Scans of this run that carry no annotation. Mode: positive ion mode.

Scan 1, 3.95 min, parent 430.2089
strong (>30%): 305.1246
medium (5-30%): 216.1223 227.0815 245.0927 262.1185 270.0871 287.1129 288.1006 306.1276
weak (<5%): 126.0904 140.0420 159.0630 199.0837 209.0798 244.1085 246.0916 271.0898 430.2101

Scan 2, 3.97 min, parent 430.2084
strong (>30%): 305.1242
medium (5-30%): 227.0813 245.0906 262.1187 270.0865 287.1148 288.0986 306.1263
weak (<5%): 137.0561 140.0446 209.0778 216.1231 223.0930 246.0943 267.1215 271.0884 283.1159 430.2059

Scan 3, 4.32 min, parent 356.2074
strong (>30%): 219.0646 247.0594
medium (5-30%): 86.0944 109.0628 123.0427 123.0805 137.0568 145.0989 161.0569 169.1048 181.0871 193.0861 194.0486 201.0561 209.0776 237.1219 269.0926 292.1565

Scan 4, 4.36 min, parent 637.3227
strong (>30%): 343.1651 344.1726 637.3225
medium (5-30%): 345.1757 469.2573 470.2579 512.2404
weak (<5%): 329.1531 333.0623 346.1790 468.2465 513.2418

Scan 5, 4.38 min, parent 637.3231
strong (>30%): 343.1658 344.1731 637.3224
medium (5-30%): 345.1756 469.2570 470.2591 512.2398
weak (<5%): 329.1530 333.0643 346.1758 513.2449

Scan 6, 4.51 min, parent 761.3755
strong (>30%): 636.2908 761.3754
medium (5-30%): 123.0426 255.1207 323.1385 344.1120 345.1199 385.1870 399.1891 403.1877 415.1882 441.2124 459.2293 461.2367 511.2048 637.2959 638.2930 759.3514

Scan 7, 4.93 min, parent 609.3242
strong (>30%): 180.1013 301.1551 303.1698 319.1630
medium (5-30%): 123.0426 124.0746 181.1027 287.1392 302.1588 304.1713 315.1353 317.1488 361.1718 468.2444 484.2461 486.2573 593.3289 609.3287

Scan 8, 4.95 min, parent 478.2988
strong (>30%): 380.3313 381.3346 398.3420
medium (5-30%): 399.3449 478.2979
weak (<5%): 382.3380

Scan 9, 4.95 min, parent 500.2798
strong (>30%): 380.3320 500.2812
medium (5-30%): 381.3351
weak (<5%): 181.0841 345.1458 382.3369

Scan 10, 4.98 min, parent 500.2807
strong (>30%): 345.1441 380.3315 500.2802
medium (5-30%): 123.0425 123.0810 137.0575 161.0609 181.0815 189.0542 197.0777 223.0940 255.1188 299.0888 346.1482 363.1552 381.3345
weak (<5%): 209.0762 253.1413

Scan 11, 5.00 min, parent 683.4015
strong (>30%): 512.2756 513.2791
medium (5-30%): 466.2328 514.2819 591.3170
weak (<5%): 387.1962 467.2408 592.3228

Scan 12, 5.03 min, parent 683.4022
strong (>30%): 512.2754 513.2782
medium (5-30%): 466.2331 467.2357 514.2820 591.3190
weak (<5%): 301.1541 592.3156

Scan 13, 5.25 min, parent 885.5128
strong (>30%): 885.5131
medium (5-30%): 343.1651 468.2466 760.4269 761.4323 883.4970
weak (<5%): 99.0441 181.0833 329.1570 341.1497 344.1723 453.2061 561.3095 593.3353 594.3358 635.3428 759.4185 762.4426

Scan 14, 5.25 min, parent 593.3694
strong (>30%): 300.1814 422.2432 423.2492 424.2594 470.2633 547.3270 548.3284
medium (5-30%): 181.0845 299.1746 301.1848 344.1718 345.1816 346.1889 394.2115 425.2610 466.2326 471.2647 591.3137

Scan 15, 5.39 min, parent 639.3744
strong (>30%): 204.1014 222.1120 303.1699
medium (5-30%): 168.1036 223.1155 293.1841 301.1552 304.1743 347.1950 348.2015
weak (<5%): 123.0413 126.0916 205.1039 209.0786 220.0967 337.1581 345.1815 468.2499

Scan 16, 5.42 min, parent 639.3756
strong (>30%): 222.1123 303.1701
medium (5-30%): 168.1020 204.1012 223.1163 293.1827 304.1740 329.1851 347.1968
weak (<5%): 126.0910 197.0767 205.1067 295.1519 301.1546 345.1790 348.1969 468.2538 496.2816

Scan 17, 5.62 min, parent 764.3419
strong (>30%): 269.0932
medium (5-30%): 137.0972 181.0827 197.0762 209.0802 211.0960 223.0909 225.0652 251.0820 255.1153 270.0955 350.1992 398.1508 416.1594 417.1538 419.1913 515.2229 761.3842

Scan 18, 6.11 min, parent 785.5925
strong (>30%): 357.2788
medium (5-30%): 339.2679 358.2817 373.2742 375.2877
weak (<5%): 135.1160 147.1159 221.1535 247.1681 261.1838 321.2566 340.2712 355.2630 359.2854 376.2917 391.2852

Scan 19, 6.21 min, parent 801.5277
strong (>30%): 411.2505 413.2657
medium (5-30%): 412.2541 414.2693
weak (<5%): 391.2835

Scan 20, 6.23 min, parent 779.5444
strong (>30%): 309.2573 325.2523 355.2632 371.2578 373.2732 391.2838
medium (5-30%): 310.2598 326.2555 327.2650 337.2535 338.2556 353.2480 356.2663 372.2613 374.2768 389.2684 392.2881
weak (<5%): 335.2369

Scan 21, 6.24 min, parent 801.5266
strong (>30%): 411.2508 413.2660
medium (5-30%): 412.2540 414.2687
weak (<5%): 355.2633 373.2728 391.2827 415.1944 415.2710 431.2750

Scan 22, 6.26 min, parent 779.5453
strong (>30%): 325.2525 355.2632 371.2577 373.2730
medium (5-30%): 309.2576 326.2556 337.2524 353.2462 356.2662 372.2628 374.2773 389.2685 391.2833 392.2841 437.1924
weak (<5%): 197.0789 310.2613 354.2526

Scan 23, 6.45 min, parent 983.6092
strong (>30%): 566.3477 691.4319 692.4329
medium (5-30%): 567.3497 568.3614 595.3469 631.4088 673.4200 693.4395
weak (<5%): 123.0402 548.3350 564.3344 589.2828 596.3511 629.4287 674.4258 675.4326 694.4380

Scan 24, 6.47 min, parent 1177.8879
strong (>30%): 357.2791
medium (5-30%): 339.2683 358.2822 375.2894 785.5930 786.5963
weak (<5%): 359.2855 376.2927 393.2995 767.5826

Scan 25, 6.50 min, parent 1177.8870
strong (>30%): 357.2787
medium (5-30%): 339.2683 358.2821 375.2892 785.5917 786.5970
weak (<5%): 359.2856 373.2744 376.2933 767.5828

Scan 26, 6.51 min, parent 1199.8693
strong (>30%): 415.2817
medium (5-30%): 413.2658 414.2700 416.2849 433.2935 807.5734 808.5762
weak (<5%): 417.2874 434.2936 809.5769

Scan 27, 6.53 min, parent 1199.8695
strong (>30%): 415.2818
medium (5-30%): 413.2675 414.2675 416.2854 417.2883 433.2917 807.5733 808.5767
weak (<5%): 434.2951 809.5682

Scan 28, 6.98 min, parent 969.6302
strong (>30%): 552.3677 677.4513 678.4551
medium (5-30%): 534.3600 553.3713 595.3489 659.4391 660.4437 679.4576
weak (<5%): 123.0417 221.1155 548.3369 549.3411 550.3409 554.3769 596.3527 674.4234 675.4377

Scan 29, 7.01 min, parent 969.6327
strong (>30%): 552.3686 677.4525 678.4562
medium (5-30%): 534.3577 553.3717 595.3467 596.3489 659.4454 679.4583
weak (<5%): 535.3609 550.3562 554.3790 617.4352 660.4513

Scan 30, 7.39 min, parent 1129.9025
strong (>30%): 359.2944
medium (5-30%): 341.2839 360.2978
weak (<5%): 149.1317 163.1475 169.1217 177.1630 195.1374 209.1531 223.1689 245.2261 249.1844 263.2003 323.2733 342.2870 361.3008

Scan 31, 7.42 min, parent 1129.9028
strong (>30%): 359.2944
medium (5-30%): 323.2733 341.2838 360.2978
weak (<5%): 149.1318 163.1474 169.1221 177.1628 191.1790 195.1374 209.1530 223.1688 245.2261 249.1849 263.2004 342.2871 361.3012

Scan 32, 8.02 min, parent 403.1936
strong (>30%): 151.0753
medium (5-30%): 99.0419 111.0782 121.1003 123.0403 123.0809 124.0462 145.1041 149.0943 151.1510 169.0849 177.0883 181.0850 183.0623 191.1044 255.1203 329.1555 403.1932

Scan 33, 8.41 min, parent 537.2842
strong (>30%): 509.2912 537.2841
medium (5-30%): 123.0403 137.0558 181.0822 209.0789 279.1205 293.1365 437.2680 510.2931 535.2678
weak (<5%): 179.1071 195.1005 223.0927 237.1084 295.1512 363.1717 522.2662

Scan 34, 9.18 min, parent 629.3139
strong (>30%): 123.0401 137.0565 181.0849 195.0984 197.0760 209.0790 223.0910 237.1074 253.1400 255.1194 323.1455 325.1623 329.1582 341.1587
medium (5-30%): 267.1194 283.1142 295.1511 313.1641

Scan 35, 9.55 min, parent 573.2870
strong (>30%): 123.0413 181.0829 183.0614 195.0990 197.0766 209.0782 237.1091 253.1030 255.1183 329.1562
medium (5-30%): 123.0787 137.0571 223.0924 235.1301 267.1183 269.1343 313.1622 571.4673

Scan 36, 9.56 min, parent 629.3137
strong (>30%): 123.0412 137.0571 181.0828 195.0989 197.0805 209.0767 223.0928 237.1086 251.1252 255.1196 267.1203 313.1612 329.1574 341.1588 369.1865
medium (5-30%): 193.0799 253.1044 295.1506

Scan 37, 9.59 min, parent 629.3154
strong (>30%): 123.0401 123.0793 137.0564 181.0821 183.0617 195.0990 197.0782 209.0787 237.1103 253.1075 255.1194 311.1451 313.1608 329.1566 341.1566 369.1847 627.3307 627.4943

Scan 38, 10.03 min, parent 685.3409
strong (>30%): 123.0406 123.0788 137.0568 181.0828 183.0616 195.0973 197.0774 209.0783 237.1094 253.1063 255.1200 325.1600 329.1581 341.1536 381.1884 385.1859 387.2025 683.3546

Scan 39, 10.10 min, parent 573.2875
strong (>30%): 123.0405 123.0802 137.0564 181.0839 195.0995 197.0777 209.0781 237.1105 255.1185 313.1620 329.1576 571.4673
medium (5-30%): 97.0653 169.0843 177.0902 179.1073 183.0610 571.3076

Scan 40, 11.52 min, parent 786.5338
strong (>30%): 124.0860 551.3282 607.3912 663.4502
medium (5-30%): 123.0809 125.0890 137.0569 195.0992 223.0943 439.2042 495.2647 496.2700 552.3323 608.3930 664.4573
weak (<5%): 123.0392 255.1201 385.1762

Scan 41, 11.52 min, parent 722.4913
strong (>30%): 495.2663 551.3290 552.3307 607.3909 608.3943 663.4532
medium (5-30%): 439.2032 496.2686 609.3974 664.4561 665.4587 685.4376
weak (<5%): 123.0804 255.1218 440.2097 497.2715 553.3351 686.4377

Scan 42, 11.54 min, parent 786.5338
strong (>30%): 124.0863 495.2662 551.3280 607.3915 663.4533
medium (5-30%): 125.0888 439.2035 496.2715 552.3329 608.3952 664.4562
weak (<5%): 122.0962 123.0810 197.0764 237.1078 497.2681 553.3400 665.4565

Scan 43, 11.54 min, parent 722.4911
strong (>30%): 495.2665 496.2701 551.3283 552.3325 607.3915 608.3949 663.4538
medium (5-30%): 439.2028 440.2082 553.3355 609.3986 664.4566 665.4633 685.4361
weak (<5%): 123.0789 383.1424 497.2741 686.4394

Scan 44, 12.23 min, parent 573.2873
strong (>30%): 123.0413 137.0554 181.0820 193.0819 195.0971 197.0782 209.0791 237.1087 255.1198 313.1597 329.1556 330.1583 573.2954
medium (5-30%): 123.0790 183.0629 253.1051 267.1190 295.1541

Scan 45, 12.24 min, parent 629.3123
strong (>30%): 123.0409 197.0769 209.0784 237.1092 255.1205 313.1613 329.1555
medium (5-30%): 137.0572 179.0658 181.0829 183.0614 193.0828 195.0964 223.0940 253.1400 311.1472 327.1382 341.1548

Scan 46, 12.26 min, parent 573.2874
strong (>30%): 123.0407 137.0555 181.0829 195.0982 197.0772 209.0759 255.1214 329.1571
medium (5-30%): 123.0802 124.0847 179.0667 183.0627 223.0935 235.1312 237.1065 309.1674 313.1599 571.3110

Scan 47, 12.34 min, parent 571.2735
strong (>30%): 123.0402 137.0564 181.0838 183.0624 195.0990 197.0787 209.0782 237.1082 255.1199 267.1198 313.1641 329.1562
medium (5-30%): 239.0892 251.1236 295.1544 311.1451 569.2913 571.2676

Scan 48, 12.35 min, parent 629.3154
strong (>30%): 123.0413 137.0573 181.0834 197.0779 209.0771 237.1078 255.1200 313.1629 323.1445 329.1573 341.1570
medium (5-30%): 183.0621 195.0969 239.0879 295.1538 311.1468 325.1623 387.1980

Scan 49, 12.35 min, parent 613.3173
strong (>30%): 123.0401 137.0564 181.0819 183.0611 195.0987 197.0779 209.0790 223.0946 237.1099 253.1042 255.1215 295.1500 309.1657 311.1458 313.1626 329.1579 341.1565 613.3220

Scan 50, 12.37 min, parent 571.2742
strong (>30%): 123.0404 137.0562 181.0825 195.0988 197.0773 209.0791 223.0935 237.1078 255.1212 267.1183 269.1360 295.1524 311.1445 313.1651 325.1598 329.1570 571.2737
medium (5-30%): 253.1060

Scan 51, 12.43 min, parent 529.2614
strong (>30%): 123.0410 137.0563 181.0826 209.0780 255.1192 267.1176 329.1569
medium (5-30%): 165.0518 179.0697 183.0609 193.0832 195.1000 197.0782 211.0935 223.0934 237.1103 283.1157 529.2663

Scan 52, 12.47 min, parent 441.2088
strong (>30%): 123.0406 177.0882 179.0682 181.0824 193.0833 197.0771 209.0785 237.1091 251.1275 255.1193
medium (5-30%): 121.0612 137.0572 183.0604 223.0925 235.1303 253.1045 295.1492 441.2035

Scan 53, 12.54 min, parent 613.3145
strong (>30%): 123.0409 137.0563 181.0835 193.0820 195.0987 197.0789 209.0765 237.1077 255.1196 311.1472 313.1638 329.1568 341.1560
medium (5-30%): 223.0931 251.1237 253.1050 295.1501 309.1673

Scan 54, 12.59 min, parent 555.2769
strong (>30%): 123.0413 137.0551 181.0839 193.0824 195.1006 197.0782 209.0766 221.1153 223.0946 237.1098 251.1246 255.1197 295.1143 295.1515 313.1634 555.2745
medium (5-30%): 163.0720 309.1678

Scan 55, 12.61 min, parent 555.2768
strong (>30%): 123.0412 137.0566 181.0820 193.0839 195.0982 197.0772 209.0773 223.0921 237.1100 251.1227 255.1187 295.1154 295.1515 309.1318 311.1492 313.1622 555.2772
medium (5-30%): 309.1671

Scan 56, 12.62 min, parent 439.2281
strong (>30%): 123.0404 181.0827 193.0815 195.0981 209.0791 223.0942 251.1241 307.1507 437.2158 439.2297
medium (5-30%): 137.0565 163.0720 177.0865 197.0776 237.1107 253.1066 267.1199 437.2521

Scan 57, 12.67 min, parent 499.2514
strong (>30%): 123.0408 137.0565 177.0872 179.1045 181.0828 183.0607 193.0824 195.0981 197.0771 209.0779 223.0927 235.1294 237.1091 255.1199 267.1200
medium (5-30%): 179.0683 295.1538 497.2373

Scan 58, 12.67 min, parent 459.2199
strong (>30%): 123.0410 137.0561 181.0820 183.0614 195.0973 197.0759 237.1097 255.1192
medium (5-30%): 121.0597 165.0516 209.0782 253.1024 267.1202 269.1349 325.1625 329.1585 457.2365 457.3435

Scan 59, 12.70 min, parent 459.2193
strong (>30%): 123.0408 137.0545 181.0822 183.0609 255.1194 269.1340
medium (5-30%): 138.0634 179.0676 193.0817 195.0970 197.0787 209.0794 223.0922 267.1206 311.1459 325.1644 329.1562 459.2192

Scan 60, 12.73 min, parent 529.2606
strong (>30%): 123.0408 137.0574 179.0681 181.0829 193.0805 195.0971 197.0772 207.0970 209.0766 211.0935 223.0948 237.1084 253.1050 255.1201 267.1217 329.1555 529.2597
medium (5-30%): 251.1250

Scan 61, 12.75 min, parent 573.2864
strong (>30%): 123.0406 137.0562 181.0834 183.0610 193.0823 195.0990 197.0775 209.0779 255.1203 267.1175 329.1563
medium (5-30%): 177.0891 179.0674 239.1243 251.1248 295.1522 313.1617 571.2715

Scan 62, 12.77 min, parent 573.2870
strong (>30%): 123.0411 137.0575 181.0821 183.0622 195.0996 197.0768 209.0770 223.0944 255.1183 311.1466 313.1619 329.1557
medium (5-30%): 235.1285 237.1096 251.1263 267.1175 269.1314 571.4662

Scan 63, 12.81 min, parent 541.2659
strong (>30%): 123.0409 137.0565 181.0823 193.0839 195.0976 197.0772 209.0775 223.0939 235.1299 237.1091 251.1248 255.1195 295.1122 295.1494 323.1458 539.2801
medium (5-30%): 179.1042 267.1196

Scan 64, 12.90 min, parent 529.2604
strong (>30%): 123.0399 137.0561 181.0842 183.0616 193.0847 197.0781 209.0785 211.0941 223.0926 237.1091 255.1207 267.1201 281.1352 283.1113 325.1642 329.1558 527.2797
medium (5-30%): 253.1035

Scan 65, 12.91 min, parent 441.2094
strong (>30%): 123.0416 137.0558 177.0873 181.0821 183.0618 193.0825 195.0977 197.0775 209.0777 223.0941 235.1317 237.1089 237.1458 251.1266 255.1193 267.1204
medium (5-30%): 179.1041 253.1034

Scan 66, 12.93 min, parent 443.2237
strong (>30%): 123.0408 177.0896 181.0831 183.0632 195.0980 197.0786 209.0786 235.1309 237.1084 237.1448 255.1200 313.1607 443.2255
medium (5-30%): 137.0558 193.0826 223.0923 251.1251 311.1475

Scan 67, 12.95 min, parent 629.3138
strong (>30%): 123.0408 181.0830 197.0766 209.0788 255.1188 313.1611 329.1571 341.1568
medium (5-30%): 137.0578 193.0834 195.0992 223.0925 237.1076 295.1501 309.1313 311.1485 323.1451 325.1624

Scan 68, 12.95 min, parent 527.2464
strong (>30%): 123.0404 137.0567 179.0681 181.0822 193.0823 195.0968 197.0776 207.0974 209.0779 223.0931 237.1078 255.1205 265.1041 267.1193 279.1202 283.1131 295.1496 525.2811

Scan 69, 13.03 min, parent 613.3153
strong (>30%): 123.0406 137.0567 181.0824 183.0619 195.0990 197.0785 209.0773 235.1310 237.1097 253.1053 255.1208 295.1514 311.1463 313.1628 329.1561 341.1577 369.1874 613.3196

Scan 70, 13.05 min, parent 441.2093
strong (>30%): 123.0407 137.0559 177.0879 179.0658 181.0833 183.0618 193.0823 195.0985 197.0788 209.0778 223.0926 237.1083 251.1248 255.1189 267.1204
medium (5-30%): 179.1035 235.1301 253.1028

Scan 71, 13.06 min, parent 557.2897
strong (>30%): 123.0409 137.0564 179.0678 181.0838 183.0627 193.0838 195.0972 197.0777 209.0786 223.0917 237.1103 251.1231 253.1036 255.1200 295.1516 313.1618 329.1580 557.2916

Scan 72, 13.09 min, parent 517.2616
strong (>30%): 123.0411 137.0570 139.0725 181.0834 183.0625 193.0833 195.0979 197.0774 209.0772 223.0935 235.1289 237.1086 251.1248 255.1201 267.1206 269.1363 515.2798
medium (5-30%): 271.1141

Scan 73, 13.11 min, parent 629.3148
strong (>30%): 123.0404 137.0572 181.0837 195.0985 197.0782 209.0780 223.0929 237.1105 253.1415 255.1205 295.1519 311.1459 313.1606 323.1470 325.1601 329.1562 341.1572 629.3168

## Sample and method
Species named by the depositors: Homo sapiens
Mass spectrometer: maXis
Study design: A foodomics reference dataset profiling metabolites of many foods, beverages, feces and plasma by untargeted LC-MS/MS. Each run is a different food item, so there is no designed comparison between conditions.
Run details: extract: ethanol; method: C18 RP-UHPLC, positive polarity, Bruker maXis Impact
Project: CIAO C18-LC-MS/MS Positive Polarity
